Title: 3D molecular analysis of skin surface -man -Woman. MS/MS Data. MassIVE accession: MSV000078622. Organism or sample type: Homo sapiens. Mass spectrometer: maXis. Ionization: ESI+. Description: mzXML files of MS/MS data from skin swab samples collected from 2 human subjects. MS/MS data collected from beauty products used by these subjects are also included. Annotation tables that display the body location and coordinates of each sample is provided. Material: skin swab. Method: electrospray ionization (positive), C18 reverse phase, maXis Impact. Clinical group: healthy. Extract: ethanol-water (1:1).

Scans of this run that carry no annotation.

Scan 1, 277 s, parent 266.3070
96.057 85
120.079 82
156.962 76
173.115 98
174.992 58
180.101 87
185.775 56
199.070 71
216.109 98
219.130 91
219.245 73
222.115 98
225.133 76
225.154 73
242.118 67
245.034 60
259.144 100
264.133 65

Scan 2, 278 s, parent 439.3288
125.002 59
125.091 46
162.112 65
185.092 55
211.092 45
264.127 53
335.174 48
337.141 64
352.105 60
353.653 59
397.107 59
421.298 51
425.232 65
427.324 47
430.221 51
437.237 100
437.277 51
437.724 56

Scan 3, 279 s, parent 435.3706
88.866 67
131.002 67
131.082 73
140.082 58
185.117 64
205.045 62
228.078 81
235.101 71
275.135 81
283.091 64
301.042 63
302.266 84
344.075 67
399.287 73
399.343 75
417.252 60
433.225 70
433.258 100

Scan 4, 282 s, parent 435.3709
113.016 40
181.088 38
229.149 39
240.224 38
265.104 51
269.026 39
269.137 48
313.706 54
327.160 39
333.206 40
335.190 45
358.155 45
377.240 42
395.115 41
428.262 46
433.169 45
433.220 39
433.257 100

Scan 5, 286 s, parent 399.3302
162.072 59
171.109 64
177.963 100
178.099 59
193.121 53
199.062 63
210.864 62
237.094 56
249.120 59
269.183 53
271.159 60
307.087 67
311.155 82
331.110 53
363.181 90
364.255 71
396.739 58
397.249 70

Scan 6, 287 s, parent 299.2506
115.892 33
181.085 37
201.145 30
207.181 33
228.216 44
229.034 34
229.067 32
231.047 34
240.232 100
241.232 33
243.128 38
246.135 31
248.840 34
257.245 38
265.179 28
284.143 48
284.260 36
291.163 34

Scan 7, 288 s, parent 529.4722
135.087 78
158.101 65
162.057 66
168.101 78
199.112 62
213.115 65
241.147 68
291.170 76
308.186 69
333.152 60
356.109 71
361.204 60
391.957 60
395.234 65
472.133 78
473.258 60
509.082 69
527.326 100

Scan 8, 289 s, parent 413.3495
97.970 32
219.145 42
236.981 39
280.015 42
285.140 40
299.129 38
303.124 46
320.122 38
343.068 42
361.276 32
377.236 35
377.287 32
397.242 32
398.314 34
399.239 85
410.785 38
411.220 36
411.340 100

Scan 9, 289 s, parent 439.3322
111.078 67
159.114 63
201.156 63
209.154 80
210.122 57
247.073 69
267.182 66
308.253 76
337.152 63
371.093 57
375.168 60
377.267 60
384.245 57
404.221 60
414.217 59
436.275 59
437.212 69
437.260 100

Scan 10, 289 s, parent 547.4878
124.076 85
254.139 82
281.222 79
283.191 70
302.024 65
346.130 91
357.123 80
367.254 89
375.249 71
391.204 79
457.196 91
473.194 68
490.473 73
497.128 70
508.242 68
509.180 100
514.394 70
533.180 67

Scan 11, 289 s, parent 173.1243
98.057 30
110.009 80
136.967 43
146.998 64
148.974 49
152.048 100
153.814 29
154.969 70
155.101 69
157.082 41
171.071 40

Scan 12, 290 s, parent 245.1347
97.070 100
135.004 77
149.098 83
171.029 66
171.829 41
173.880 51
185.119 74
189.132 81
196.083 79
203.100 72
219.171 72
226.123 75
228.968 64
233.030 60
237.027 72
243.070 38
243.098 60
243.185 75

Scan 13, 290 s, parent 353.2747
131.043 35
135.004 51
146.167 38
163.110 37
202.063 37
205.161 46
279.051 39
282.251 58
291.197 39
294.169 36
305.144 37
315.121 41
323.181 58
331.077 37
333.206 37
335.258 28
351.206 44
351.254 100

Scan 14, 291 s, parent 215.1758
78.922 70
105.053 61
124.047 61
156.036 88
167.065 39
169.080 58
172.098 57
172.968 52
174.988 39
177.009 100
183.083 58
198.111 75
202.123 52
203.120 61
211.043 62
213.142 43

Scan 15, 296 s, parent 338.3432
105.034 94
106.076 75
109.071 79
135.115 87
145.100 90
183.083 79
190.106 83
193.059 88
207.106 94
207.132 100
220.215 79
222.126 77
245.096 73
248.936 77
277.174 83
304.181 92
322.132 87
336.183 81

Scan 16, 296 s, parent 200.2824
76.108 81
96.934 74
109.098 63
145.016 67
155.107 100
158.001 91
163.109 89
169.079 50
171.070 50
173.109 50
182.956 50
192.090 100

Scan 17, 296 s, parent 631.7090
97.099 86
168.105 91
189.090 98
196.088 100
211.112 88
231.122 88
254.062 86
262.250 90
280.266 79
287.149 79
293.169 90
298.275 83
308.210 86
316.284 97
391.022 98
423.165 90
429.254 86
437.355 79

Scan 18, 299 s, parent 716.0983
254.251 73
304.222 88
335.241 77
338.258 75
419.268 77
421.234 78
428.062 75
447.320 92
469.129 78
480.368 73
517.310 78
535.205 75
577.867 93
695.375 100
707.836 78
710.247 73
713.331 97
713.457 88

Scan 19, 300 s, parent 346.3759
145.019 30
179.108 22
183.101 23
203.068 26
214.870 30
227.197 100
227.887 24
228.206 21
229.205 23
233.120 26
241.247 24
243.245 24
269.796 22
282.172 27
289.158 32
310.270 32
314.099 24
325.013 27

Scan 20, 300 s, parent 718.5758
95.086 67
181.087 70
242.272 66
254.245 75
335.234 78
336.226 87
338.258 67
355.120 73
359.027 75
397.926 100
402.157 73
475.266 85
599.317 81
638.517 81
709.776 72
715.412 88
715.923 75
716.312 88

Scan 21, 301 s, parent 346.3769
144.095 52
144.858 49
155.105 50
181.095 34
195.038 36
209.061 53
227.200 100
241.229 41
248.168 40
251.174 32
255.077 42
266.086 47
285.038 37
302.022 36
303.161 38
311.221 33
326.180 40
344.205 33

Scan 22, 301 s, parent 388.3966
147.082 77
199.145 63
201.147 87
209.141 92
221.030 62
247.137 62
256.264 90
297.148 82
309.206 93
313.303 67
318.808 80
341.200 95
342.064 100
345.773 83
349.112 63
371.287 80
373.283 72
386.196 75

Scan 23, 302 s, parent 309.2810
125.090 82
129.996 70
131.003 100
135.040 73
142.024 83
171.104 61
184.102 83
187.122 67
219.094 70
221.039 59
246.072 68
250.178 56
253.111 70
273.190 58
275.199 89
293.210 62
307.150 58
307.199 65

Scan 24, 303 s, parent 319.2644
82.925 25
121.099 28
136.950 22
140.037 100
155.115 26
174.123 28
187.152 24
224.866 26
254.166 31
261.149 26
268.141 29
269.116 23
278.142 28
289.142 35
293.199 31
317.151 31
317.287 40
317.321 24

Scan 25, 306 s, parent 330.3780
120.082 14
129.067 21
151.049 15
183.168 12
193.056 13
200.203 14
211.201 23
226.220 15
235.108 15
249.262 13
255.882 14
264.270 16
269.176 36
274.045 12
294.279 100
295.282 34
312.285 13
315.250 13

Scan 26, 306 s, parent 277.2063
130.996 76
137.900 65
155.042 85
156.092 33
163.004 82
170.973 78
193.970 69
194.194 47
233.150 40
238.993 100
244.149 67
253.272 89
257.268 76
261.212 64
275.136 78

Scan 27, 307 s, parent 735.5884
135.003 61
145.021 69
231.152 64
241.819 64
377.238 52
400.251 53
434.256 69
437.197 52
489.337 63
511.213 73
513.159 56
530.744 69
561.287 53
601.335 60
613.113 65
677.575 64
717.376 52
733.426 100

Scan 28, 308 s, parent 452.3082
109.063 32
135.110 33
144.085 43
157.983 30
171.137 32
181.092 39
207.097 35
211.117 40
257.160 32
258.764 35
284.181 30
360.149 100
362.148 46
363.156 50
363.231 39
366.173 40
378.161 65
393.200 35

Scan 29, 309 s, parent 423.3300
141.094 76
171.140 61
213.146 67
227.064 78
233.165 66
302.260 67
329.964 73
341.188 63
344.183 67
352.712 100
369.142 91
369.249 67
376.253 66
379.173 64
387.064 76
403.251 63
409.255 63
421.223 69

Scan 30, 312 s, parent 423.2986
203.155 73
222.051 64
245.045 68
257.121 98
258.226 75
261.222 71
265.144 60
285.185 70
293.212 64
323.124 60
324.163 75
336.127 83
339.206 57
405.135 100
408.273 64
411.710 81
421.222 87
421.261 60

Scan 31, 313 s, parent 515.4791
148.005 22
172.052 25
205.086 25
225.167 25
238.790 19
267.193 21
269.173 100
270.175 20
308.191 21
312.296 20
348.104 22
363.213 21
387.190 20
410.327 21
424.655 20
452.102 25
477.298 22
497.307 28

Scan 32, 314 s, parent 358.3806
95.867 85
118.072 93
121.066 76
171.202 56
201.147 89
249.215 85
250.241 100
263.123 74
281.234 72
287.273 72
288.985 59
294.833 61
299.241 54
303.126 72
305.128 81
306.904 89
313.007 52
317.203 67

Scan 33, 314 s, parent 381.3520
110.069 97
134.999 100
149.136 70
156.077 86
157.021 72
160.847 79
163.111 82
164.109 88
210.112 74
221.107 70
289.178 82
319.054 93
321.210 75
323.082 75
335.296 74
363.201 65
379.214 74
379.254 81

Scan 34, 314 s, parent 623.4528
91.054 69
149.097 100
153.089 87
157.084 70
177.059 70
177.106 65
227.128 72
228.913 79
277.091 79
285.246 69
329.181 68
377.126 68
441.268 65
451.734 69
499.671 79
506.312 65
563.260 66
621.418 90

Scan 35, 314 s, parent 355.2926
106.072 42
130.085 35
139.000 34
143.842 35
175.107 32
181.079 42
209.084 51
210.958 34
229.102 34
255.049 36
271.941 40
291.056 38
299.222 33
310.842 36
339.269 36
339.298 43
352.212 43
353.229 100

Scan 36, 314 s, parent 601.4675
123.075 43
125.093 39
143.070 42
154.112 46
197.128 39
205.069 46
276.985 55
297.247 47
303.271 39
397.219 43
413.217 48
554.125 45
565.302 50
583.310 100
585.330 61
598.313 77
599.319 94
599.356 41

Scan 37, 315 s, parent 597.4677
91.051 20
95.072 21
131.934 18
133.082 20
134.089 18
213.114 20
247.065 19
268.266 43
304.281 18
335.223 20
337.197 18
425.727 18
441.251 18
513.308 18
522.028 18
548.369 21
595.344 100
595.426 20

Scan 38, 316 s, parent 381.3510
97.062 51
110.067 100
139.047 40
187.067 38
189.191 35
211.140 38
227.110 64
227.140 41
237.154 40
245.232 39
261.152 41
278.132 38
315.084 38
337.197 46
349.171 59
362.686 36
379.219 66
381.346 36

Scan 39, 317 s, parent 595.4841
199.148 47
209.109 47
245.061 44
261.113 44
268.255 44
286.276 48
308.251 40
349.212 44
351.221 77
369.167 40
373.198 40
409.224 51
536.324 42
541.410 47
560.368 44
580.323 48
593.324 100
593.362 56

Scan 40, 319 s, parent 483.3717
251.969 49
273.107 59
280.110 94
295.187 100
300.913 59
353.210 54
379.010 67
380.154 53
385.168 53
397.247 67
406.840 68
437.314 49
438.250 54
445.321 49
446.269 56
467.291 51
480.582 53
481.257 80

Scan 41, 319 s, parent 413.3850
105.070 58
119.090 61
143.086 81
145.019 68
145.105 100
238.108 61
241.179 90
255.147 76
266.128 82
273.281 87
287.020 71
306.280 71
350.127 58
354.108 63
411.216 65
411.272 79
411.338 87
411.387 74

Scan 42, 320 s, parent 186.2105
104.067 31
122.090 77
123.016 64
128.105 79
139.108 59
142.117 67
142.936 52
145.107 67
152.902 8
153.052 52
156.082 79
171.103 41
184.096 100

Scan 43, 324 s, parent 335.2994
98.975 57
131.085 47
151.147 69
160.010 83
191.128 57
192.026 69
195.105 53
233.150 47
259.312 54
275.167 71
275.190 64
290.168 71
292.981 59
295.131 90
303.209 54
305.709 54
327.659 49
333.166 100

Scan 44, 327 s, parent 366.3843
117.066 60
129.076 88
151.140 72
171.173 84
189.095 53
214.024 72
224.126 68
227.160 61
241.133 49
275.199 46
308.988 54
318.136 100
326.208 65
335.066 68
348.189 91
360.177 74
364.173 72
364.260 42

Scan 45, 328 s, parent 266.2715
96.940 57
139.070 46
166.794 61
170.108 100
205.057 43
209.069 79
222.153 73
231.146 68

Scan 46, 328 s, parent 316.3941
103.042 70
149.055 63
161.132 45
190.122 70
194.083 62
223.115 57
223.135 58
228.094 54
238.191 46
266.966 45
268.271 57
271.134 50
282.292 59
282.319 62
287.138 58
300.286 57
301.215 100
308.174 74

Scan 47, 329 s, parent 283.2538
130.999 57
159.083 63
203.822 58
210.083 76
211.980 52
212.029 13
212.078 15
237.203 100
239.202 90
244.121 51
265.174 76
268.248 75
281.110 45
281.154 67

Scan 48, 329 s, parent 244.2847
108.094 47
109.098 38
126.098 45
135.001 38
155.988 39
156.100 42
179.178 58
180.993 38
183.177 100
185.197 36
207.174 42
208.167 33
211.103 42
213.094 38
224.094 37
226.181 38
227.200 67
233.157 38

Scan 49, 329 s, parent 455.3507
147.116 48
149.097 51
196.104 62
213.117 87
214.091 63
233.108 55
257.033 58
266.173 82
277.154 100
285.243 58
300.150 63
349.197 48
349.941 73
351.175 76
413.263 52
415.147 48
438.313 59
453.271 66

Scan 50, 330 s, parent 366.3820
157.059 74
178.007 55
179.143 85
181.119 81
183.107 76
227.062 58
227.095 52
231.195 63
249.106 61
249.144 74
259.143 90
261.737 65
308.293 65
311.305 56
313.705 82
323.200 60
363.896 100
364.227 81

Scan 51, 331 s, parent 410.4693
117.107 100
133.102 80
145.102 72
174.885 82
197.120 73
209.150 75
225.093 82
238.151 82
285.165 73
293.202 73
337.194 73
338.334 73
339.331 77
364.177 98
365.686 77
367.191 93
376.316 90
389.178 80

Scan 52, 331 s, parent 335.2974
161.130 42
176.111 46
182.160 46
192.810 38
193.017 44
205.200 38
208.101 43
225.045 61
244.989 41
255.188 43
279.165 36
281.063 40
281.250 35
293.284 40
319.216 45
333.150 40
333.196 100
333.321 38

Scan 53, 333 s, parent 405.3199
109.077 94
118.916 56
140.001 65
161.099 65
169.999 67
216.067 56
225.959 61
229.156 100
335.916 76
340.310 64
362.151 70
362.811 77
369.226 70
377.184 67
387.182 68
387.221 58
388.204 71
389.213 79

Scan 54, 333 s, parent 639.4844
133.105 22
183.085 18
198.185 19
252.285 22
282.275 26
283.285 18
300.287 30
314.304 18
337.104 100
337.143 22
375.153 20
433.303 19
437.213 20
451.251 30
469.185 22
580.275 22
637.335 18
637.370 65

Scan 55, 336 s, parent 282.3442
109.064 88
135.118 76
148.114 57
160.113 69
160.859 59
224.824 81
225.122 74
225.182 81
231.954 59
239.051 60
241.021 81
252.267 100
253.268 62
255.096 29
264.021 59
264.264 62
266.286 38
267.186 74

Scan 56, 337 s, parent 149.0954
85.064 53
100.990 51
105.037 72
105.956 57
106.033 37
120.084 43
120.108 69
123.962 44
128.014 44
130.003 49
130.053 43
130.964 56
132.069 93
133.958 100
147.000 58
147.089 57

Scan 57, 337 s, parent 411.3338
128.984 87
129.094 93
131.922 74
135.116 72
139.980 70
222.966 76
239.125 81
299.137 72
310.038 91
313.210 72
316.739 98
340.064 85
350.160 81
366.310 94
369.665 100
371.055 100
387.149 74
409.303 72

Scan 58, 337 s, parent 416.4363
119.099 71
130.055 69
135.084 66
147.074 62
203.107 80
226.264 75
245.166 69
307.147 82
326.204 75
335.266 65
355.130 66
362.291 82
373.098 85
398.314 62
399.188 100
399.268 85
414.072 65
414.695 97

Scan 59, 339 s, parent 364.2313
97.114 82
124.011 63
154.926 88
206.119 61
220.968 63
223.082 60
247.134 70
264.283 82
283.182 89
300.001 91
301.081 77
305.106 86
323.310 70
342.133 70
346.128 70
349.196 79
355.419 100
362.238 79

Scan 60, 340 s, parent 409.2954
120.989 68
138.028 75
139.014 100
155.107 86
164.152 86
167.118 86
198.856 61
204.186 82
252.206 63
274.253 63
331.205 95
345.240 75
348.182 70
351.129 63
374.433 73
407.201 95
407.235 68
407.313 88
